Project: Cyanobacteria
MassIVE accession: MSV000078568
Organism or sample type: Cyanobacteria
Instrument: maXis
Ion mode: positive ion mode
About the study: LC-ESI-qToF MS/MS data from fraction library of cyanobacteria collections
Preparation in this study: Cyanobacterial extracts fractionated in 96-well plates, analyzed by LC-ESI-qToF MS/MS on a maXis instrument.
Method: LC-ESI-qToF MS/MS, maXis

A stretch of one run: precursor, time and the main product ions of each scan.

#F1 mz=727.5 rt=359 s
170.1	26
225.1	25
227.1	23
259.1	34
271.0	23
311.3	29
315.2	23
335.1	20
335.2	21
412.3	24
422.0	20
524.8	26
536.1	20
545.8	23
571.3	20
592.3	30
611.8	26
619.1	23
630.7	22
631.8	26
633.9	23
654.0	20
664.7	22
669.7	20
680.9	26
716.8	24
724.2	27
724.4	25
724.5	19
727.2	19
727.3	22
727.4	26
727.5	999

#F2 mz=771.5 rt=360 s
159.0	36
199.1	36
227.0	31
247.2	31
259.1	51
397.2	32
413.3	33
427.8	33
468.1	31
478.8	36
488.8	38
491.3	51
496.1	33
525.1	37
578.3	45
592.7	48
599.2	37
617.0	31
628.7	30
643.4	42
647.9	32
654.3	34
670.2	34
672.7	41
724.3	33
727.4	43
736.4	37
740.0	40
750.5	41
767.5	27
769.7	33
771.5	999
771.6	21

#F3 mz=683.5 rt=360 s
110.0	77
183.1	50
199.4	52
214.4	53
216.9	50
217.2	58
320.2	48
368.9	47
395.9	53
413.3	50
418.8	40
447.8	56
490.0	40
499.8	37
507.1	41
535.8	45
552.8	53
565.8	44
583.7	40
588.8	40
597.4	44
603.8	40
604.8	40
624.1	43
624.8	52
668.4	47
681.8	51
683.2	45
683.3	35
683.4	999

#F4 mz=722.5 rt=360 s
133.1	647
147.1	520
288.9	563
301.1	676
305.3	661
566.8	591
577.1	492
595.0	577
598.6	535
602.8	492
636.3	520
641.4	549
651.8	492
654.7	746
655.4	647
656.7	506
674.2	577
685.4	506
689.8	535
697.4	676
722.5	999

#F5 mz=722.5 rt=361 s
111.0	217
165.1	256
220.9	207
221.1	192
226.9	217
247.2	354
253.1	236
275.2	212
361.1	182
391.2	221
500.8	202
520.7	192
523.8	217
543.8	192
567.8	207
582.1	192
584.8	221
596.8	217
601.0	177
602.8	280
619.8	177
624.7	266
634.4	197
669.6	266
674.8	172
678.0	251
679.8	202
722.5	999

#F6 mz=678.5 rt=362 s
118.6	773
122.1	679
177.1	773
221.1	773
357.2	659
432.0	698
432.8	659
449.7	679
518.8	905
521.1	659
571.8	999
606.2	659
611.3	867
613.0	735
619.2	679
661.5	528
662.5	848
678.5	961

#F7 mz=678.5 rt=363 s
133.1	500
146.1	430
159.0	490
209.1	639
217.0	400
243.1	370
247.2	370
276.1	420
291.2	350
297.2	360
335.1	380
349.2	350
353.2	509
398.9	440
424.6	480
424.9	450
462.9	350
556.8	380
557.3	430
582.3	350
583.7	430
589.8	470
612.4	390
634.8	420
661.5	290
670.9	390
678.5	999

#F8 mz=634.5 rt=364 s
48.9	412
188.9	315
191.1	324
218.1	307
227.0	324
234.9	342
247.2	324
281.0	386
303.1	377
313.1	421
353.9	368
362.9	342
382.9	350
413.8	359
430.9	447
491.3	307
527.8	333
531.8	456
542.8	315
553.3	535
568.9	359
590.8	359
617.4	280
631.9	359
634.5	999

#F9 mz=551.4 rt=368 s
113.4	36
150.3	29
155.1	29
169.1	32
199.1	31
215.1	30
233.3	29
261.9	36
273.0	28
282.4	36
287.1	33
294.2	37
339.2	30
361.9	28
393.1	40
395.0	38
410.8	38
412.7	37
414.3	39
428.2	36
438.8	33
438.8	39
441.3	36
446.5	34
455.9	41
465.2	65
466.2	36
477.1	42
479.3	38
483.2	38
498.9	30
502.9	30
507.0	33
527.0	45
537.0	32
551.4	999

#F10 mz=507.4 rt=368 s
66.1	59
155.1	116
171.1	62
184.1	67
199.1	59
222.9	62
238.0	71
270.2	58
277.1	56
288.9	68
314.2	52
381.2	79
412.8	55
417.9	56
418.9	55
422.4	89
433.5	73
484.8	52
507.3	999
507.4	52
507.6	71

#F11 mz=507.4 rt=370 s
62.5	64
142.1	65
155.1	65
169.6	71
171.1	74
199.1	73
200.1	76
202.9	68
243.1	77
273.9	64
304.4	88
305.1	59
306.9	82
340.4	64
351.7	64
381.2	64
389.9	65
391.3	76
394.9	59
395.8	55
415.2	77
419.9	68
442.1	67
444.9	55
446.8	74
456.8	79
473.5	64
505.3	64
507.1	62
507.3	999

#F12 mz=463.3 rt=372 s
58.9	55
66.0	37
98.6	33
134.1	37
171.1	44
173.1	36
186.1	37
187.9	40
199.1	33
201.1	37
215.1	43
227.0	35
247.0	34
250.2	38
263.8	33
265.2	38
305.1	45
309.4	42
331.9	35
367.2	36
368.0	34
370.9	46
379.2	41
386.4	37
397.9	37
399.8	43
401.1	40
405.3	40
405.4	44
414.3	34
418.5	37
419.2	37
420.2	38
423.1	50
461.0	34
463.3	999

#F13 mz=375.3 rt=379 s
95.1	53
113.8	44
120.8	64
133.0	42
140.4	42
141.1	34
175.0	37
204.9	35
219.1	45
227.0	53
232.9	41
254.7	53
260.9	37
261.9	36
263.1	40
268.2	45
285.5	44
288.9	49
293.0	33
294.6	37
295.6	32
306.9	38
329.2	45
331.2	34
341.9	64
356.9	33
356.9	32
366.7	34
373.2	39
373.3	54
375.0	52
375.2	999

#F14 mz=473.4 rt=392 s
139.1	85
164.1	68
192.9	82
248.8	64
311.0	71
313.9	109
332.9	82
338.9	73
344.0	112
348.9	66
358.8	69
360.9	69
365.2	64
368.4	87
377.2	77
385.2	69
387.0	110
391.3	73
404.9	62
407.9	78
411.2	75
418.4	87
423.8	102
428.9	85
445.6	71
450.8	77
451.2	85
457.1	82
473.3	999
473.4	82
473.5	139

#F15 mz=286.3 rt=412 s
50.5	31
77.5	31
88.5	30
99.0	26
99.1	26
111.1	30
134.9	22
144.6	22
149.7	24
160.9	30
164.1	21
184.6	23
189.0	24
189.3	31
199.2	23
207.6	31
217.9	28
220.9	44
224.1	27
225.1	22
227.2	29
245.6	23
246.5	23
264.9	22
266.1	22
266.5	30
268.3	33
268.3	27
268.9	28
268.9	26
271.1	35
272.4	22
284.0	26
284.3	43
284.3	156
286.3	999

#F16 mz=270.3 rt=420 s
121.0	71
138.5	57
155.9	63
158.9	58
169.1	80
174.9	57
177.1	86
185.2	60
190.1	81
205.3	70
214.9	78
221.0	76
223.2	68
224.9	65
224.9	75
225.1	81
226.1	65
228.6	89
231.2	68
232.9	54
235.0	60
236.1	73
239.0	67
247.7	63
254.9	76
260.9	62
268.1	57
270.2	73
270.3	999

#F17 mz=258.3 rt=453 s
65.2	62
71.9	68
83.2	104
141.5	78
143.1	71
159.0	58
170.9	68
175.1	74
179.0	86
185.1	70
190.5	78
196.1	99
196.9	92
199.9	91
203.1	96
212.0	70
213.1	74
214.9	57
215.1	60
218.9	58
221.6	81
223.0	58
227.4	63
229.0	96
240.3	65
242.2	57
244.1	70
249.0	84
255.1	71
256.1	71
256.3	251
256.3	60
258.1	66
258.2	71
258.3	999

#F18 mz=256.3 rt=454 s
54.4	38
91.9	42
110.5	44
111.1	41
121.1	54
139.1	47
143.7	51
144.1	38
159.1	39
168.9	42
171.8	42
172.7	42
177.2	32
187.0	40
193.9	44
195.9	46
199.1	53
202.4	58
204.1	42
208.1	41
214.9	62
215.0	52
217.6	60
224.1	61
232.9	49
237.2	44
238.0	46
238.7	37
256.3	999
256.6	46

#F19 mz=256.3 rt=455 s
104.0	32
112.1	35
118.6	28
154.0	38
160.7	34
161.6	30
162.6	41
163.9	33
181.4	35
183.9	30
192.5	33
197.2	29
203.9	38
214.9	47
218.5	30
218.9	34
223.2	40
229.3	27
237.2	27
243.1	26
245.4	27
246.0	27
256.3	999

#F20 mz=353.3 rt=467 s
52.1	97
99.1	63
109.5	64
111.3	99
159.9	64
163.0	63
197.0	67
209.0	77
220.9	64
248.9	55
255.1	61
271.2	67
271.9	56
274.9	53
277.4	82
285.2	72
288.9	47
289.9	72
300.9	107
313.3	72
321.2	63
330.4	64
331.3	111
338.3	58
338.6	86
338.9	69
349.3	78
351.0	55
351.2	67
351.2	100
351.3	64
351.3	52
353.3	999

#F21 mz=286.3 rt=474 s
67.5	38
89.1	27
135.3	52
137.9	28
144.1	28
147.1	35
155.1	31
156.3	33
157.5	34
183.0	33
194.9	29
195.2	32
195.8	37
204.0	31
207.9	27
210.0	43
211.0	55
214.9	44
217.0	42
220.9	31
228.6	44
240.2	27
243.9	31
261.2	41
263.6	49
268.3	38
272.2	34
284.3	113
284.8	27
286.1	27
286.3	999

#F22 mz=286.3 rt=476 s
90.6	53
91.0	54
123.1	53
136.0	50
172.9	53
207.1	73
220.9	107
234.4	56
235.2	77
256.1	66
257.8	53
264.4	50
267.9	56
268.3	52
284.2	54
286.2	77
286.3	999

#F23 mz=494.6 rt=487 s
220.9	36
224.9	32
226.9	68
242.3	35
243.6	41
247.0	33
267.0	34
270.3	43
277.8	35
279.1	34
285.9	54
288.9	89
294.1	33
299.1	33
308.5	55
321.2	34
333.5	46
343.2	32
350.9	46
356.9	61
362.9	30
378.8	43
379.3	48
385.1	35
399.8	38
437.8	42
449.2	43
449.7	32
460.3	42
468.8	37
471.3	44
475.3	51
489.1	34
491.5	38
492.3	44
494.6	999

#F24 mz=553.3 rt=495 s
92.1	57
117.1	42
121.0	49
148.0	61
177.1	88
213.1	44
278.9	67
280.9	57
288.9	132
289.9	41
295.0	50
320.9	55
330.9	45
346.4	40
362.9	42
383.2	42
404.2	42
408.9	45
419.2	93
437.9	49
448.3	45
472.0	47
479.6	53
479.8	46
486.9	40
506.2	57
512.8	40
546.5	64
550.6	29
553.3	999

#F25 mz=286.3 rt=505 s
74.3	35
109.1	31
111.5	26
112.0	27
123.1	28
123.2	42
127.4	36
141.2	33
164.7	35
185.1	41
187.2	33
193.2	28
204.1	35
220.1	29
220.9	24
247.0	27
257.3	33
259.1	30
261.9	30
263.4	44
268.3	39
283.1	44
284.3	111
284.3	27
286.2	28
286.2	30
286.2	50
286.3	999

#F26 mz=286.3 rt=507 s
54.8	29
95.1	28
105.9	27
106.6	30
111.1	45
138.6	51
159.6	29
166.1	33
167.9	29
175.1	31
194.0	30
199.9	29
201.1	33
210.3	44
217.1	41
220.9	51
245.1	41
268.3	29
269.3	34
283.6	36
284.2	30
284.3	118
286.1	43
286.3	999

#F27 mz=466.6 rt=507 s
135.1	67
217.5	65
222.1	79
238.9	89
239.1	82
247.1	74
260.1	74
264.9	75
332.8	75
340.6	87
353.3	60
355.1	65
366.1	67
376.8	51
394.8	84
417.9	69
465.0	63
466.3	84
466.5	63
466.5	999

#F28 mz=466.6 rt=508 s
214.2	49
226.9	47
243.3	52
262.9	65
271.0	53
273.1	43
276.0	66
309.6	42
312.8	61
319.8	46
332.8	54
334.2	54
388.2	45
391.3	45
396.9	47
405.8	42
421.4	45
422.8	51
426.8	49
428.4	64
442.2	42
447.3	48
449.4	52
450.9	42
460.1	53
464.5	43
464.8	75
466.2	58
466.3	154
466.5	999
466.6	124
466.7	42
466.8	53
466.9	46

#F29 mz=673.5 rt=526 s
140.1	59
159.0	71
182.5	64
200.9	58
218.9	76
226.9	71
235.1	69
250.2	63
294.9	71
321.7	76
375.3	58
408.3	69
439.8	58
444.9	69
471.3	71
473.3	59
494.6	46
541.9	61
561.0	87
577.2	58
578.8	73
588.0	58
621.8	59
640.9	97
653.8	63
670.0	71
670.5	59
671.4	58
671.5	59
671.6	58
672.0	50
673.3	58
673.4	999

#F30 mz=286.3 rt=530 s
49.7	44
54.1	38
74.2	35
100.8	35
113.5	35
116.1	71
118.9	50
130.1	59
148.0	39
148.0	38
151.2	46
167.0	36
184.9	64
195.2	37
198.8	31
199.1	42
199.4	40
200.2	31
215.9	33
217.9	35
220.9	89
224.9	36
227.1	32
249.0	52
264.9	31
265.7	40
268.3	34
270.0	45
270.7	46
271.8	47
274.0	39
284.3	999
284.4	32
285.9	33
286.3	696
286.4	50

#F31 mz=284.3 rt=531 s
83.0	27
86.0	23
97.9	24
100.1	37
101.1	22
102.1	20
120.7	27
124.2	24
139.7	19
149.1	21
153.6	22
154.3	23
157.1	25
189.1	19
210.2	21
225.1	22
232.2	26
241.9	25
246.1	27
251.2	21
255.9	25
258.5	19
268.3	35
268.5	27
281.9	28
282.3	18
284.1	24
284.3	999

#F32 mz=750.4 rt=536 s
217.0	38
227.0	48
321.9	40
362.9	44
393.6	40
454.2	35
495.6	38
497.6	36
543.8	36
544.8	38
547.5	50
602.8	37
613.8	37
632.7	40
634.8	38
638.0	43
667.1	38
675.0	48
681.3	48
694.1	49
694.4	57
695.4	36
709.4	999
709.5	50
710.4	429
710.5	36
711.4	433
711.5	42
711.6	35
712.4	266
713.4	127
715.5	39
731.9	36
748.3	36
750.4	47
750.5	40

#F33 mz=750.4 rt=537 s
73.2	60
102.9	54
212.0	60
227.0	77
228.0	52
365.1	56
390.3	52
391.2	45
391.3	71
392.9	48
435.1	48
440.8	50
441.3	45
449.3	52
466.5	56
467.4	44
498.7	46
505.2	48
526.0	67
583.9	47
584.4	64
587.6	45
587.8	58
602.5	72
688.8	44
694.4	51
696.4	44
702.6	51
707.0	44
709.4	999
710.4	390
711.4	545
712.0	47
712.4	202
722.0	45
750.5	53

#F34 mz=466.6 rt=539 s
133.0	46
180.1	39
197.1	35
242.3	47
243.0	51
274.8	39
284.0	45
314.8	41
330.9	37
335.5	46
353.4	38
380.8	46
381.0	40
381.3	63
402.1	41
409.1	42
409.2	37
419.8	35
424.0	38
460.3	45
466.2	37
466.5	999
466.8	47

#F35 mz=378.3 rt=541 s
97.1	666
100.0	999
153.1	719
232.1	683
299.1	613
319.2	631
336.2	824
343.3	876
378.3	753

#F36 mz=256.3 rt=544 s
64.9	16
67.9	20
72.1	24
75.2	22
85.5	22
94.5	18
95.1	20
98.1	17
109.1	18
153.7	20
157.1	17
158.7	18
189.2	21
195.9	23
201.9	21
211.1	16
224.1	20
224.2	17
225.1	20
231.1	13
238.2	16
238.3	23
238.6	21
240.3	14
248.1	18
254.2	22
256.3	999
256.3	25

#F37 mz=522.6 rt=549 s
45.0	38
268.3	35
288.9	34
314.3	37
320.9	45
326.6	31
350.9	40
393.7	42
396.1	40
447.9	38
451.4	33
468.2	49
471.2	40
491.2	35
519.4	33
520.6	62
522.6	999
522.7	38

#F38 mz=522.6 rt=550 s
153.5	35
184.9	43
216.9	33
226.9	34
270.3	62
271.3	45
288.9	33
314.4	36
317.9	37
320.9	40
380.8	58
387.0	30
395.2	44
411.1	40
455.8	38
489.6	41
502.9	34
519.4	39
520.5	35
520.6	33
522.3	34
522.6	999
522.7	37

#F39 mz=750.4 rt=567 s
159.0	51
693.3	40
709.4	999
710.4	506
711.4	630
712.4	148
713.4	54
750.5	31

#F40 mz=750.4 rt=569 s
226.9	34
693.3	78
695.3	50
709.4	999
709.5	31
710.4	588
711.4	690
712.4	253
713.4	46
750.4	43
